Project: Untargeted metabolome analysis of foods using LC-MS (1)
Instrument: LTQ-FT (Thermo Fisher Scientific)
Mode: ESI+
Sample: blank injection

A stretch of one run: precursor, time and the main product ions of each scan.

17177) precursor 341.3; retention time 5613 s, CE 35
108.9 3
121.0 7
134.9 6
143.0 8
173.0 16
175.1 2
186.9 7
193.0 3
197.2 2
204.9 5
210.8 7
225.3 3
227.3 3
247.3 6
283.2 2
295.2 12
299.1 6
300.0 4
305.4 5
309.1 2
323.4 100
341.2 5

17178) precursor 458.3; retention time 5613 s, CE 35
177.0 17
191.0 18
204.3 12
224.7 6
257.1 8
258.2 15
273.4 41
304.7 7
330.9 9
377.5 11
386.8 29
388.1 26
391.0 7
413.0 14
417.2 8
427.4 19
440.3 100
441.0 55

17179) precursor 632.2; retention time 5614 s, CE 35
285.0 49
388.2 41
427.4 83
554.6 28
597.8 100
623.9 23

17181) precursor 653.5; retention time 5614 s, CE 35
211.1 7
223.2 2
265.3 12
311.1 7
323.4 13
439.3 9
441.3 5
443.3 4
593.3 2
617.5 10
618.5 4
635.5 100
636.1 11
649.0 5

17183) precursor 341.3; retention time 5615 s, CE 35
121.0 6
124.6 3
131.0 3
135.1 5
143.1 9
151.2 4
157.0 9
159.0 7
161.2 6
169.0 5
173.0 7
187.1 5
197.0 4
227.3 7
244.4 6
247.2 4
267.2 6
295.1 6
299.7 3
303.3 3
305.2 9
323.3 100

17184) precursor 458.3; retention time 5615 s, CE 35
291.2 43
346.3 14
426.4 41
440.2 100

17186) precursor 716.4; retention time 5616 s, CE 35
221.0 7
225.1 11
249.2 7
251.1 6
277.3 5
313.4 6
339.2 7
401.0 4
402.9 3
417.0 15
480.5 9
499.2 4
552.5 5
554.7 7
595.3 16
624.0 3
655.5 5
670.9 4
697.7 17
699.2 100
699.8 20
700.5 9

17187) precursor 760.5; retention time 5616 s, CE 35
262.9 8
353.2 8
371.4 12
489.3 28
494.4 6
550.8 11
639.4 54
731.0 15
743.3 100

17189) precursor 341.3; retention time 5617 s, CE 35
109.0 5
116.9 2
120.9 5
135.1 2
143.1 2
155.1 2
173.1 5
186.9 2
210.9 11
215.3 5
221.4 8
231.1 2
245.0 3
247.6 2
273.2 3
299.3 7
322.7 4
323.4 100
326.0 3

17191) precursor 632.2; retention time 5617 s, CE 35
572.8 55
577.5 41
580.0 78
583.8 100
591.7 45
597.2 13
597.9 33
614.5 76
623.3 73

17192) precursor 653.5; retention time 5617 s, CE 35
346.7 24
393.5 18
397.2 33
412.8 15
470.9 15
528.2 8
565.4 12
595.2 6
611.4 17
635.0 72
635.6 100

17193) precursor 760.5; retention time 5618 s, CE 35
339.3 29
362.5 20
639.4 46
743.1 100

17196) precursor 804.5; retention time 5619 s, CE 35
329.5 10
332.2 6
567.3 15
683.0 13
768.4 6
787.4 100

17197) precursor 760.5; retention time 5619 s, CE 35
225.1 76
355.4 20
394.8 84
507.4 100
743.3 82

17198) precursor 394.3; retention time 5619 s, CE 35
196.1 15
209.2 17
249.3 18
282.2 28
334.3 11
341.3 59
349.6 25
353.2 100
358.9 29
376.8 76

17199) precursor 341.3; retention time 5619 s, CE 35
137.1 6
189.0 7
299.7 2
307.5 17
313.7 3
323.7 7
325.3 100

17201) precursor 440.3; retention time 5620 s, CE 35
147.1 19
149.2 23
183.1 19
207.4 17
259.2 75
265.6 48
277.3 55
318.9 33
325.5 69
339.4 21
340.3 43
363.3 68
405.4 33
422.1 100

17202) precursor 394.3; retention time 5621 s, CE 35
123.1 41
155.0 21
170.0 11
185.9 22
209.1 14
222.2 28
271.2 19
281.5 21
309.1 29
335.5 15
344.9 47
348.0 9
351.0 29
352.7 100
359.2 34
375.5 14
376.6 23
377.4 36

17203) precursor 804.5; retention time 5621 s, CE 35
251.2 30
309.2 15
373.2 16
396.9 45
463.3 36
738.6 10
768.2 47
787.4 100

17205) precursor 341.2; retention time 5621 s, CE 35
122.8 14
139.0 11
147.0 23
181.7 15
247.2 6
249.2 7
287.4 15
294.2 20
325.3 100
326.1 5

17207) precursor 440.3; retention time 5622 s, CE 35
135.1 53
149.2 14
159.3 20
233.1 35
241.4 22
257.1 11
263.3 59
267.3 29
269.3 100
283.1 40
283.9 49
313.3 74
353.4 28
357.3 32
385.2 51
386.9 45
391.3 71
403.8 55
405.3 76
422.0 100
422.6 10

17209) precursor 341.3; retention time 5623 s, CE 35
123.0 4
131.2 2
147.0 3
171.3 5
179.8 2
197.3 3
199.1 3
222.9 3
225.2 3
245.0 5
265.2 6
297.1 5
307.4 6
312.3 4
325.3 100
326.0 3

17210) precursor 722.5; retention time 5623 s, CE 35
273.4 12
279.1 21
319.4 5
441.5 10
662.9 5
705.0 100
705.7 8

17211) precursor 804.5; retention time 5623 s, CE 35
265.0 10
269.0 26
271.4 14
311.0 19
397.3 24
535.6 59
683.5 38
737.9 22
769.3 15
787.3 100
804.2 29

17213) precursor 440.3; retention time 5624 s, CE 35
146.5 13
153.1 52
155.1 17
163.2 33
173.2 49
177.2 21
182.6 66
203.1 28
211.2 25
215.2 15
263.3 40
267.7 21
279.1 8
344.1 18
353.2 100
378.9 16
383.8 28
397.3 74
399.5 21
421.6 42
422.5 55

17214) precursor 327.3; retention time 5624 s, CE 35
111.0 8
138.3 3
169.0 2
170.9 2
185.3 3
198.1 3
200.1 15
213.3 2
214.2 13
226.2 5
227.6 3
230.2 2
240.1 4
279.2 14
292.4 2
293.3 3
297.2 26
310.3 100
311.3 13

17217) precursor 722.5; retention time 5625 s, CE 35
317.1 34
432.6 15
469.2 21
579.4 17
661.6 35
678.4 17
687.1 25
705.3 100

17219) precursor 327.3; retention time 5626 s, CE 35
128.9 9
130.1 2
137.1 3
143.0 3
166.9 4
200.1 7
228.3 4
231.2 3
260.2 10
279.1 10
282.4 3
297.1 17
308.4 4
310.3 100
311.3 5

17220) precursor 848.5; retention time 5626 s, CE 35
313.3 37
423.9 81
451.9 28
593.2 62
688.3 31
727.5 46
829.8 96
831.4 100

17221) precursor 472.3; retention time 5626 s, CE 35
153.2 42
203.1 19
215.3 43
255.3 27
276.2 36
307.1 49
321.2 29
329.2 21
348.0 20
423.3 75
426.3 55
429.4 22
431.0 43
436.6 81
437.4 23
440.0 29
441.4 22
445.1 42
447.0 19
453.9 70
454.7 61
455.5 100

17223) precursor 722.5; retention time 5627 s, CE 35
579.3 16
661.2 15
705.5 100

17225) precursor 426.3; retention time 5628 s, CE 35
152.9 25
185.2 17
188.7 11
229.8 21
244.2 24
257.2 13
270.1 58
298.4 14
339.4 54
369.9 65
377.6 34
382.2 36
385.2 17
390.6 47
408.0 100
408.7 32
409.5 11

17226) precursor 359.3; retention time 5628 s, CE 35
124.9 3
132.9 5
247.2 5
251.4 19
265.3 13
315.4 7
323.2 3
341.3 100

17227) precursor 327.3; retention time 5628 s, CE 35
129.6 3
142.9 6
144.2 2
169.3 4
183.9 6
193.3 6
198.2 5
214.2 2
228.0 4
279.0 4
282.5 4
297.2 53
310.3 100
311.2 9

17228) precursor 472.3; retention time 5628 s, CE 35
155.0 7
197.3 12
202.0 6
211.1 11
247.7 20
275.7 7
279.5 7
295.1 16
329.9 11
387.0 8
412.7 8
416.1 17
419.0 47
422.1 12
423.2 13
426.1 8
428.2 7
436.9 11
441.3 9
449.6 3
453.9 100
454.5 35

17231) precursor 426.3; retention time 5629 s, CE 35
245.5 25
298.0 57
340.0 19
377.5 40
382.8 33
391.2 100
408.2 10
412.8 45

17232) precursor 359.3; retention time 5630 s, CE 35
123.0 3
135.2 3
149.1 13
247.4 4
251.4 28
253.5 3
265.4 6
273.2 3
305.2 2
315.6 11
341.3 100

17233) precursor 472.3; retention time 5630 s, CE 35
188.9 56
215.2 19
297.3 42
313.1 51
373.5 54
401.2 74
408.4 63
426.3 85
431.4 83
441.1 100
453.7 38
454.6 53
455.4 43

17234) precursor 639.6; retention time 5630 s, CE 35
309.2 31
370.7 21
453.4 100
612.0 55
621.7 74

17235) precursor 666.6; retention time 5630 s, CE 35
399.9 67
541.0 100
546.9 44
667.0 39

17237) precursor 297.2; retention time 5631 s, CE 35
112.9 3
139.1 2
153.2 4
237.3 2
239.0 5
255.2 2
279.2 100

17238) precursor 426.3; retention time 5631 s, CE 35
153.0 32
212.4 28
229.6 25
271.2 34
321.9 22
336.4 19
341.0 15
356.2 31
373.2 17
377.8 20
404.0 18
407.9 31
408.8 100

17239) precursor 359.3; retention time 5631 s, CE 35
135.2 7
151.0 6
234.0 2
247.3 4
251.3 29
265.3 19
315.3 2
323.4 3
325.4 3
341.3 100
342.1 3

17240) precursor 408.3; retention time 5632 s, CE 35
147.2 15
279.4 36
286.7 7
323.7 26
337.5 23
358.4 11
362.4 30
364.4 10
365.3 16
367.2 18
390.5 100
391.4 18

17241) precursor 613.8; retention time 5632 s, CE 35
375.3 62
431.6 38
444.9 32
464.4 76
484.4 43
518.3 27
525.0 41
526.6 100
568.9 29
579.2 40
586.0 27

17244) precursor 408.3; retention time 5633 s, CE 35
164.9 11
217.3 44
235.3 28
258.3 38
259.2 24
271.1 12
280.9 11
284.2 29
301.5 38
311.3 60
334.3 35
340.1 23
355.2 47
359.3 28
363.0 100
390.2 12
391.2 49

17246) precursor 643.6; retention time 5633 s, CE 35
347.5 52
361.2 100
375.8 71
508.3 82
597.3 87
599.7 25

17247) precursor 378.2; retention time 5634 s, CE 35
95.9 23
111.0 10
144.9 22
170.1 11
171.2 31
197.1 22
207.3 25
216.8 39
241.2 15
265.2 9
307.4 13
318.2 36
328.9 9
337.2 10
343.1 30
360.4 100
361.2 68

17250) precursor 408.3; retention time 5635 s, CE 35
156.7 14
247.4 27
286.9 11
298.0 19
355.4 82
372.3 27
390.4 100

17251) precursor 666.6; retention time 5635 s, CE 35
313.4 61
435.4 37
438.4 100
583.4 45
630.9 79

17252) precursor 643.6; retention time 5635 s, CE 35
225.3 24
234.2 24
389.1 53
487.1 25
551.2 44
573.4 100
607.3 98

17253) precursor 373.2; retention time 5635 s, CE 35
141.2 3
170.9 4
195.0 4
203.1 2
223.0 6
229.1 5
255.2 4
259.4 5
265.4 7
279.2 13
281.3 4
301.2 3
327.3 3
335.9 5
337.1 9
338.5 9
354.5 33
355.3 100
356.3 14
357.0 2

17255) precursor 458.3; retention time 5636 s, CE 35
146.7 14
188.9 12
201.3 10
205.1 11
213.9 12
278.2 17
279.0 13
357.9 10
373.3 13
391.8 24
409.2 43
415.4 17
417.4 15
422.1 9
423.1 31
425.2 13
426.7 23
438.0 14
439.5 48
440.3 100
441.3 18
457.9 29

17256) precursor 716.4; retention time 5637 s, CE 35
225.3 7
265.1 5
342.0 5
417.3 17
551.3 24
575.7 14
581.6 4
586.5 8
587.4 10
595.2 29
612.2 9
645.3 14
699.3 100
716.6 7

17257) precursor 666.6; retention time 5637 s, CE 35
443.8 41
608.4 53
630.8 100
644.3 22
659.9 44

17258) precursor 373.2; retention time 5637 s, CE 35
102.5 9
111.1 6
120.8 4
141.0 4
173.1 5
185.2 4
189.0 3
211.2 7
215.1 5
273.3 5
279.3 10
281.3 14
297.2 2
305.4 5
311.3 8
328.1 2
337.4 8
338.1 3
354.1 20
355.3 100

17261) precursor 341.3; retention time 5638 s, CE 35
121.0 4
135.1 3
143.0 5
149.1 4
173.1 8
187.0 2
205.2 6
211.1 6
215.1 3
227.3 2
231.4 3
283.2 2
300.0 3
323.3 100

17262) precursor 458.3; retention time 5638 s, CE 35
171.0 9
197.2 15
200.2 5
208.2 10
237.2 15
337.2 4
369.0 25
383.8 31
389.1 10
394.3 11
395.0 6
402.0 9
409.2 13
410.3 20
411.8 5
417.9 22
423.6 32
427.3 10
439.9 100
441.2 7

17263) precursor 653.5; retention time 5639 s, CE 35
333.3 5
407.0 4
439.0 7
471.6 13
515.3 7
541.5 5
609.8 27
635.8 100

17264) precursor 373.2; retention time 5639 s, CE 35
110.9 2
169.0 7
173.1 11
243.4 4
251.5 3
259.4 3
261.2 4
269.4 5
273.1 8
278.9 8
281.2 11
283.9 7
305.0 2
310.5 4
311.5 5
337.0 7
337.6 3
354.4 21
355.3 100

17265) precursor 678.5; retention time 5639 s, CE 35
288.0 3
291.4 3
317.2 5
335.3 6
405.3 16
548.0 6
549.7 6
573.2 3
605.2 5
632.1 15
642.4 4
661.3 100

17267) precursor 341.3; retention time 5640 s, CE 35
109.1 6
132.9 2
135.0 3
149.1 2
154.9 2
168.9 3
173.1 27
177.3 3
187.0 5
205.2 9
214.1 6
225.1 5
231.5 9
245.2 3
247.2 5
255.9 5
257.0 3
278.0 2
282.7 5
298.1 2
323.3 100
324.2 2

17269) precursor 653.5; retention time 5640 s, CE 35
208.5 26
233.2 28
243.1 7
281.3 13
389.3 31
401.2 22
414.8 11
417.6 10
473.2 7
599.9 6
609.2 9
630.6 8
635.8 100
636.8 28
